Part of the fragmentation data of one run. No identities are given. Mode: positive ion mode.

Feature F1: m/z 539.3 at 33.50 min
strong (>30%): 157.5 184.1 284.1 335.1 450.2 477.8 483.3 498.5 498.6 507.5 508.0 509.3 536.3 537.4 539.3
medium (5-30%): 199.2 321.2 395.5 397.4 414.3 482.3 492.2 499.0 499.5 503.2 513.8 535.3 536.4

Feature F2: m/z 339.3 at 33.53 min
strong (>30%): 51.3 58.6 139.0 158.0 222.6 265.3 281.2 285.0 287.6 296.6 306.1 307.1 317.6 337.1 337.2 338.9 339.3
medium (5-30%): 62.4 117.1 160.0 162.9 169.1 277.1 279.6 298.1 310.6 316.2 324.2

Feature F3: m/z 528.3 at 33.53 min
strong (>30%): 67.3 147.1 184.1 184.1 217.2 385.3 387.3 465.8 469.3 516.1 525.4 526.3 526.5 528.3
medium (5-30%): 55.5 104.1 185.1 313.2 331.8 356.3 388.3 390.2 434.6 489.1 503.5 507.6 512.3 525.3

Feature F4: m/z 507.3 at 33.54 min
strong (>30%): 91.1 105.1 124.1 145.1 216.1 271.2 306.9 321.1 334.6 335.6 344.3 348.9 355.8 363.3 364.3 364.4 443.0 454.3 462.5 464.8 485.8 489.5 490.3 492.6 504.3 504.8 505.4 507.3

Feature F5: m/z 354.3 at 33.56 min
strong (>30%): 53.4 118.7 129.1 137.1 145.0 147.1 167.5 173.0 184.1 199.6 200.1 224.6 239.3 268.6 278.6 281.1 284.7 307.6 311.2 313.3 316.6 322.8 329.0 331.3 332.3 334.3 337.3 354.3

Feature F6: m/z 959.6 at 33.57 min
strong (>30%): 118.8 229.9 305.9 339.3 339.4 340.3 350.9 365.1 480.3 481.3 482.3 502.0 544.3 545.4 672.1 756.7 787.1 860.1 870.8 872.0 959.6 959.7 960.0
medium (5-30%): 55.8 351.0 476.3 477.3 852.5

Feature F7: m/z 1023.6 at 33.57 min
strong (>30%): 104.1 147.0 339.2 485.3 486.3 522.4 523.4 544.3 545.3 546.3 546.4 576.3 841.9 891.5 956.9 1023.6 1023.6
medium (5-30%): 184.1 337.9 469.4 486.2 524.3 524.4 633.3 709.2 721.2 796.2 832.4

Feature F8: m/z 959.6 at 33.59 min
strong (>30%): 339.3 480.3 959.6
medium (5-30%): 104.1 139.0 184.1 282.4 309.3 340.3 341.3 448.1 480.2 481.3 481.3 482.3 486.3 505.3 522.3 544.3 545.3 599.3 675.1 846.6 864.5 876.2 891.6 960.0 960.0

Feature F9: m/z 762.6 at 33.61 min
strong (>30%): 184.1 627.8
medium (5-30%): 56.1 144.5 145.8 147.1 184.7 185.1 199.1 265.7 269.0 340.3 360.0 392.8 489.3 493.9 502.3 518.3 544.4 545.4 548.3 563.2 629.2 690.3 760.6 762.3 762.6 762.7

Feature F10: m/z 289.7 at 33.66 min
strong (>30%): 82.6 114.7 121.1 124.9 129.5 141.0 149.1 155.0 158.6 164.5 166.5 186.9 223.6 238.0 240.1 241.1 256.0 257.1 259.2 272.7 273.0 276.7 277.1 279.6 280.7 285.7 288.1 289.7

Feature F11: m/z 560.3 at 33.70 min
strong (>30%): 104.1 105.1 136.9 162.9 184.1 185.0 186.0 321.2 324.0 337.1 401.2 437.8 484.2 498.2 501.2 501.7 502.2 503.2 508.0 508.8 536.7 540.3 541.7 541.8 558.3 558.7 560.3 560.4

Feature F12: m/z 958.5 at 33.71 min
strong (>30%): 544.3 545.3
medium (5-30%): 147.0 277.7 290.1 339.3 339.3 341.3 361.3 462.0 480.3 481.3 485.2 485.3 486.2 486.3 522.3 541.8 544.4 546.3 548.3 584.8 599.1 626.5 802.0 873.4 940.8 955.5

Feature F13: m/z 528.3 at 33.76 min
strong (>30%): 184.1 185.1 186.1 187.1 193.0 203.0 339.3 340.3 366.1 379.9 389.3 415.2 499.3 506.3 525.3 525.4 526.3 526.3 526.4
medium (5-30%): 227.0 283.9 298.1 326.1 335.0 359.2 476.3 522.4 525.8

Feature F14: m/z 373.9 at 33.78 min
strong (>30%): 47.5 59.4 184.1 248.9 259.6 261.9 280.7 281.2 286.1 289.7 316.6 317.7 324.6 325.1 330.7 339.2 342.1 349.2 352.1 357.4 360.3 368.7 371.2 371.7 372.2 372.3 372.3 372.3

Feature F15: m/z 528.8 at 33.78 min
strong (>30%): 184.1 389.3 462.6 503.8 522.3
medium (5-30%): 53.4 93.8 104.1 147.0 185.1 188.2 283.3 331.0 388.3 389.3 410.3 445.2 463.2 470.8 498.8 500.7 506.3 507.7 512.8 522.5 525.4 526.4 528.8

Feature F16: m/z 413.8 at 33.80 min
strong (>30%): 119.1 125.0 149.1 149.6 163.0 173.0 253.2 254.9 298.9 313.2 321.2 324.2 331.2 337.2 339.2 340.2 341.3 342.6 347.6 354.2 354.9 357.2 402.3 411.2 413.7 413.8
medium (5-30%): 108.1 136.9

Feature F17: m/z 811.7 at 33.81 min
strong (>30%): 147.0 184.1 811.6
medium (5-30%): 104.1 133.1 158.3 252.3 264.3 282.3 315.0 339.3 365.4 377.0 476.4 478.0 544.3 545.3 571.1 605.5 628.5 648.8 676.3 693.5 729.3 743.3 749.5 809.0 811.4

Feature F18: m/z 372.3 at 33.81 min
strong (>30%): 53.6 116.1 137.0 222.1 231.4 238.6 249.6 277.1 292.1 300.2 302.9 332.1 347.6 352.3 370.2 372.3 372.3
medium (5-30%): 135.1 240.9 255.2 267.3 268.3 273.7 281.1 282.4 316.6 324.3 370.7

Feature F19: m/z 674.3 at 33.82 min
strong (>30%): 184.1 185.1 192.1 227.0 239.8 252.2 252.9 282.2 314.3 322.2 364.3 426.8 495.2 501.2 504.2 522.4 526.2 541.3 544.3 545.3 562.3 577.4 607.9 629.3 646.9 646.9 652.0 674.5

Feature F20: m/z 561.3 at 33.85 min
strong (>30%): 135.1 169.1 250.6 263.1 281.9 289.9 309.9 312.9 328.2 335.5 363.2 363.3 369.1 386.1 419.2 419.3 434.2 458.3 487.3 507.7 518.3 523.3 558.8 559.2 559.4 559.4 561.2 561.3

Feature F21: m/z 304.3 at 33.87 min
strong (>30%): 91.1 101.1 104.5 125.0 131.0 136.9 138.5 138.8 139.0 142.5 158.1 182.9 199.2 208.1 209.9 214.2 217.0 239.9 252.0 281.1 281.2 281.6 282.1 283.2 286.5 290.2 304.3 304.3

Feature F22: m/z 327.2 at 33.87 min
strong (>30%): 46.8 53.8 100.1 109.1 115.1 118.9 129.5 138.5 142.0 163.1 174.9 181.0 184.1 209.9 222.0 225.6 240.1 244.0 251.1 261.0 280.6 280.7 282.2 286.0 289.7 327.2 327.2 327.2

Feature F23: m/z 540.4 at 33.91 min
strong (>30%): 48.0 94.2 147.0 149.1 184.1 184.1 185.1 242.0 242.9 276.0 339.3 389.2 399.6 404.5 438.2 447.9 460.3 480.5 485.3 485.3 496.8 498.5 507.5 508.0 510.0 523.3 537.6 540.4

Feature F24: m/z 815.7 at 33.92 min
strong (>30%): 184.1 184.1 185.1 186.0 336.6 575.3 627.5 730.7 783.9 788.6 811.6 813.1 813.7 815.5
medium (5-30%): 79.6 252.3 264.3 462.3 495.0 502.3 515.5 587.4 598.3 655.6 745.9 766.5 769.7 812.6

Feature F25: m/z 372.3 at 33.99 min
strong (>30%): 67.0 123.1 134.0 134.1 155.0 184.1 204.0 250.6 255.2 284.7 287.6 298.7 359.8 372.3
medium (5-30%): 143.1 159.0 164.9 177.1 189.9 199.0 272.9 280.9 287.1 300.6 316.1 322.2 370.3 372.3

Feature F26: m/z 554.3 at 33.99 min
strong (>30%): 104.1 131.1 210.1 214.0 299.2 318.3 321.3 350.9 360.2 389.3 391.7 411.3 413.3 416.3 428.2 488.8 499.3 499.3 501.2 504.3 509.3 518.3 536.3 536.5 551.8 552.3 552.5 554.3

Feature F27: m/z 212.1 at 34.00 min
strong (>30%): 48.6 87.0 126.0 142.0 144.0 160.9 162.0 163.0 183.9 185.0 185.1 191.1 198.1 203.1 212.1
medium (5-30%): 54.6 168.2 193.1

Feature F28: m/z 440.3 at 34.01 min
strong (>30%): 266.3 333.1 373.3 379.3 397.3 398.3 440.3
medium (5-30%): 242.1 266.3 269.2 280.6 297.5 299.3 300.3 317.1 338.2 339.2 357.1 359.3 378.8 417.3 417.3 418.2 418.7 420.1 421.1 429.8 438.3

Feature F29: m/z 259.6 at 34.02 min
strong (>30%): 61.9 122.9 136.9 150.0 154.9 213.0 229.0
medium (5-30%): 50.5 97.1 101.9 118.9 118.9 140.9 155.2 162.0 174.9 185.1 191.0 194.0 198.0 199.0 204.1 206.9 209.1 247.0 252.9 253.9 260.0

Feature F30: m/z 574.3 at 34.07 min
strong (>30%): 58.1 95.3 125.0 128.4 168.0 178.0 184.1 223.1 224.9 227.3 289.6 330.0 333.9 365.6 367.3 387.3 476.2 496.3 513.2 530.3 540.4 553.3 556.3 571.3 572.4 574.3 574.3 574.4

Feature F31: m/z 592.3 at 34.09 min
strong (>30%): 105.8 147.1 168.0 204.1 253.1 268.6 287.3 299.3 300.1 343.6 412.9 458.3 464.2 520.3 523.3 524.3 525.3 543.8 574.3 590.3
medium (5-30%): 104.1 170.1 177.0 184.1 292.2 463.2 480.3 592.4

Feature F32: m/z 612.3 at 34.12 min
strong (>30%): 104.1 121.1 339.3 355.1 371.2 371.2 371.6 424.6 426.3 441.2 449.2 451.6 478.2 485.3 492.7 494.8 503.1 507.2 518.2 524.3 525.2 536.3 544.3 546.4 550.0 561.3 609.3
medium (5-30%): 147.0

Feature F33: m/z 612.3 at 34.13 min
strong (>30%): 162.0 485.3 518.8 544.3
medium (5-30%): 147.0 211.0 221.1 233.0 273.1 293.6 339.3 393.1 435.5 490.0 500.2 508.2 508.4 517.8 518.3 519.3 520.3 522.4 539.3 545.3 546.4 564.4 573.4 588.3

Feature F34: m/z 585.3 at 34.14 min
strong (>30%): 299.1 508.7
medium (5-30%): 198.1 238.1 254.1 256.1 261.5 270.8 272.0 280.2 284.1 300.2 301.1 354.1 359.3 372.8 435.2 466.2 499.2 501.3 521.8 536.3 539.8 564.3 565.3 582.4 583.3 583.4

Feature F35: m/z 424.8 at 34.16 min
strong (>30%): 67.0 85.5 136.9 136.9 153.6 157.5 163.0 251.1 259.6 260.0 265.3 268.6 269.1 270.6 278.7 290.7 306.9 307.1 328.0 331.6 341.2 362.3 374.2 378.6 379.2 390.6 390.7 406.3

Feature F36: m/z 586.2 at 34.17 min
strong (>30%): 104.1 147.0 167.8 211.0 240.1 299.1 300.2 362.3 372.2 466.2 475.2 485.2 507.2 508.8 522.4 525.2 526.2 526.2 529.2 540.2
medium (5-30%): 220.1 229.2 248.0 257.1 298.1 527.2 558.3 584.3

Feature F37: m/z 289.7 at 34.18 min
strong (>30%): 104.1 125.0 140.5 157.5 184.1 240.1 256.0 259.6 260.7 269.7 280.7 289.7
medium (5-30%): 76.3 109.1 111.5 120.5 138.5 142.5 156.1 157.6 167.6 171.0 222.0 238.0 242.1 252.6 267.6 270.0

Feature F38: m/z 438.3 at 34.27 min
strong (>30%): 134.1 230.9 266.3 266.3 280.6 284.3 289.7 333.8 411.0 438.3
medium (5-30%): 99.0 100.8 112.4 118.0 213.0 267.3 273.1 278.0 285.3 322.0 381.3 395.1 395.2 396.3 397.3 398.3 402.3 422.4

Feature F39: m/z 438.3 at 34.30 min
strong (>30%): 266.3 438.3
medium (5-30%): 142.0 184.1 193.0 195.0 214.9 250.8 253.0 256.6 267.3 284.3 286.3 289.7 290.2 364.3 367.1 367.2 391.7 396.3 397.2 417.3 418.7 420.3 421.3 422.3 425.7 436.8

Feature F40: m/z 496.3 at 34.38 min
strong (>30%): 84.4 104.1 125.0 173.1 176.1 184.1 185.1 192.9 192.9 211.0 229.0 229.1 290.9 295.2 339.3 357.2 357.7 358.2 387.1 457.2 468.8 469.4 475.2 477.8 478.3 480.3 494.3 496.3

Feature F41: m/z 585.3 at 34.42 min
strong (>30%): 299.1 300.1
medium (5-30%): 49.8 104.6 158.1 160.1 163.0 182.1 191.1 198.1 200.1 214.9 264.6 298.1 301.1 345.2 347.2 361.1 390.1 433.2 499.3 509.2 525.2 560.3 563.3 582.8 583.4 585.3

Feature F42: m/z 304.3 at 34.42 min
strong (>30%): 56.1 104.1 104.1 122.0 137.0 138.5 139.5 154.9 158.6 166.5 184.1 197.6 223.1 227.9 238.2 241.1 257.6 260.7 267.3 281.7 282.2 282.2 289.7 290.2 290.7 291.2 304.3
medium (5-30%): 274.0

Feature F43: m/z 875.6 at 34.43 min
strong (>30%): 87.5 155.0 230.2 266.3 267.3 324.1 339.2 392.3 438.3 439.3 485.3 485.3 544.3 569.3 593.2 875.6
medium (5-30%): 64.1 67.5 101.2 204.1 335.0 347.1 502.3 503.2 523.3 564.4 767.8 780.6

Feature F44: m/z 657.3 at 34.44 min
strong (>30%): 299.1 371.2
medium (5-30%): 105.9 133.1 152.5 236.7 249.1 253.8 268.9 276.1 300.1 300.2 300.2 307.1 340.6 359.2 372.2 438.6 445.2 463.2 487.2 504.3 520.3 524.3 528.8 623.9 649.9 657.3

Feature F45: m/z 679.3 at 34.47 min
strong (>30%): 79.3 299.1 305.1 309.1 310.1 321.1 351.3 352.4 381.1 393.1 488.4 526.2 544.3 545.3 639.4 679.3
medium (5-30%): 60.1 104.1 275.2 311.2 451.7 477.8 485.2 485.3 486.3 486.3 629.3 660.1

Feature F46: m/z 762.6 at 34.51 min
strong (>30%): 184.1 185.1 522.4 762.6
medium (5-30%): 50.9 112.0 124.1 143.0 164.0 168.1 292.6 421.2 439.2 439.3 445.3 473.3 477.5 541.3 545.3 671.6 678.1 695.9 715.3 718.8 724.5 738.4 741.2 760.6

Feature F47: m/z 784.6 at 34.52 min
strong (>30%): 184.1 544.3
medium (5-30%): 60.8 79.3 80.4 89.3 124.3 129.7 134.8 185.1 293.2 388.3 438.3 439.7 441.9 476.3 487.3 493.1 519.3 524.5 526.9 580.5 601.5 643.9 719.5 724.2 781.5 784.6

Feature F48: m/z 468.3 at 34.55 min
strong (>30%): 107.3 113.1 115.1 135.1 183.1 237.0 272.9 276.1 278.3 299.2 301.9 313.3 318.0 325.1 327.3 328.3 328.3 335.3 335.7 339.2 345.1 354.7 389.3 398.8 428.2 443.0 465.3 468.3

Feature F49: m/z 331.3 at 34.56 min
strong (>30%): 120.7 168.1 213.2 225.1 232.1 246.6 263.1 266.1 268.1 269.1 275.1 280.7 281.2 283.7 284.1 284.6 286.1 287.1 289.7 289.7 290.7 293.1 299.1 300.2 307.9 329.1 329.6 331.3

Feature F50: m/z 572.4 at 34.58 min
strong (>30%): 171.1 184.1 310.9 389.3 443.3 570.3 572.4
medium (5-30%): 119.0 175.6 185.1 252.3 274.2 281.2 307.3 377.7 385.3 388.3 401.3 410.8 433.3 444.3 452.5 493.4 495.3 506.8 510.3 514.2 554.4

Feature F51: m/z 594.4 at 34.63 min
strong (>30%): 152.6 264.3 308.1 335.1 355.2 372.0 535.3 542.3 547.8 594.4
medium (5-30%): 104.1 122.1 147.0 158.1 167.1 313.1 411.3 475.3 482.8 533.7 534.7 556.3 560.3 577.5 577.6 594.4 594.5 594.7

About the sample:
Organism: Mus musculus
Acquired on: maXis
This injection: material: intestine
Study: Autism MIA mouse model 20140808
